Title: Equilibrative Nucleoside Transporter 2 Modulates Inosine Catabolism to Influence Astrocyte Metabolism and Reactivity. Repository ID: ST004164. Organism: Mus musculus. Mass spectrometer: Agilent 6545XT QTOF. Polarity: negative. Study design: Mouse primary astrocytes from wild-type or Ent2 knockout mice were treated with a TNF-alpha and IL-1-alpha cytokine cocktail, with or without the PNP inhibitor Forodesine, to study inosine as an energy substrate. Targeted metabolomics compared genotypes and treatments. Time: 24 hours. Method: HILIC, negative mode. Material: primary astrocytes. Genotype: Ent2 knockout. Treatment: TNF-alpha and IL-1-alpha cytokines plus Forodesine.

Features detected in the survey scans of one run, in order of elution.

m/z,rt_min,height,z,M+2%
490.1,11.49,3.7e2,-,-
247.1,11.51,3.0e2,-,-
544.8,11.54,3.3e2,-,-
425.6,11.54,3.0e2,-,-
80.9,11.56,3.6e2,-,-
525.1,11.56,2.4e2,-,-
281.1,11.58,3.2e2,-,-
456.0,11.60,3.2e2,-,-
257.0,11.63,3.0e2,-,-
623.1,11.64,3.4e2,-,-
451.6,11.66,3.4e2,-,-
329.1,11.66,2.4e2,-,-
467.3,11.68,3.6e2,-,-
85.0,11.69,2.5e2,-,-
617.4,11.73,2.9e2,-,-
508.1,11.74,3.1e2,-,-
163.1,11.74,2.8e2,-,-
456.1,11.78,2.5e2,-,-
434.1,11.79,3.1e2,-,-
483.1,11.80,2.9e2,-,-
281.5,11.82,3.6e2,-,-
80.9,11.83,3.4e2,-,-
622.8,11.83,3.0e2,-,-
373.1,11.84,3.0e2,-,-
281.1,11.88,3.2e2,-,-
617.4,11.92,2.5e2,-,-
508.1,11.93,3.4e2,-,-
79.0,11.94,3.5e2,-,-
717.1,11.94,3.1e2,-,-
467.2,11.94,2.6e2,-,-
260.1,11.98,3.5e2,-,-
80.9,12.03,3.0e2,-,-
281.5,12.04,3.5e2,-,-
489.7,12.07,3.4e2,-,-
508.1,12.08,2.5e2,-,-
80.9,12.09,3.3e2,-,-
467.1,12.10,3.3e2,-,-
99.0,12.12,2.8e2,-,-
483.1,12.17,3.5e2,-,-
265.1,12.17,2.8e2,-,-
79.0,12.18,3.5e2,-,-
489.7,12.19,3.1e2,-,-
478.4,12.24,3.7e2,-,-
608.1,12.26,3.1e2,-,-
77.0,12.26,2.9e2,-,-
617.1,12.27,3.5e2,-,-
489.4,12.28,3.1e2,-,-
303.5,12.36,3.2e2,-,-
478.4,12.37,3.6e2,-,-
73.0,12.39,3.4e2,-,-
617.1,12.40,3.1e2,-,-
436.1,12.42,3.6e2,-,-
265.1,12.44,2.7e2,-,-
231.0,12.50,2.8e2,-,-
508.1,12.52,3.3e2,-,-
436.1,12.54,2.8e2,-,-
478.4,12.62,2.7e2,-,-
259.6,12.63,3.4e2,-,-
231.0,12.68,2.3e2,-,-
463.1,12.71,3.4e2,-,-
516.6,12.75,2.8e2,-,-
231.0,12.83,2.6e2,-,-
416.1,12.91,3.1e2,-,-
463.0,12.93,3.1e2,-,-
69.0,13.06,2.8e2,-,-
416.1,13.08,3.6e2,-,-
484.1,13.08,2.6e2,-,-
189.0,13.12,3.6e2,-,-
231.0,13.13,2.8e2,-,-
69.0,13.17,3.1e2,-,-
131.0,13.34,2.4e2,-,-
478.1,13.38,3.0e2,-,-
131.0,13.48,3.4e2,-,-
157.0,13.58,2.2e2,-,-
69.0,13.73,3.1e2,-,-
131.0,13.75,3.7e2,-,-
231.0,13.78,3.2e2,-,-
157.0,13.89,2.9e2,-,-
69.0,13.92,3.2e2,-,-
231.0,13.96,3.2e2,-,-
217.0,14.02,3.0e2,-,-
197.0,14.08,3.0e2,-,-
113.0,14.12,2.6e2,-,-
131.0,14.16,3.6e2,-,-
69.0,14.26,3.3e2,-,-
69.0,14.42,3.7e2,-,-
69.0,14.55,3.4e2,-,-
231.0,14.58,3.7e2,-,-
197.0,14.62,3.4e2,-,-
131.0,14.65,3.6e2,-,-
69.0,14.68,3.7e2,-,-
131.0,15.01,3.5e2,-,-
83.0,15.02,3.3e2,-,-
231.0,15.08,3.2e2,-,-
121.0,15.14,3.5e2,-,-
131.0,15.39,3.0e2,-,-
157.0,15.45,2.9e2,-,-
231.0,15.65,3.0e2,-,-
87.0,15.68,2.6e2,-,-
131.0,15.76,2.8e2,-,-
69.0,15.77,3.5e2,-,-
113.0,15.83,2.9e2,-,-
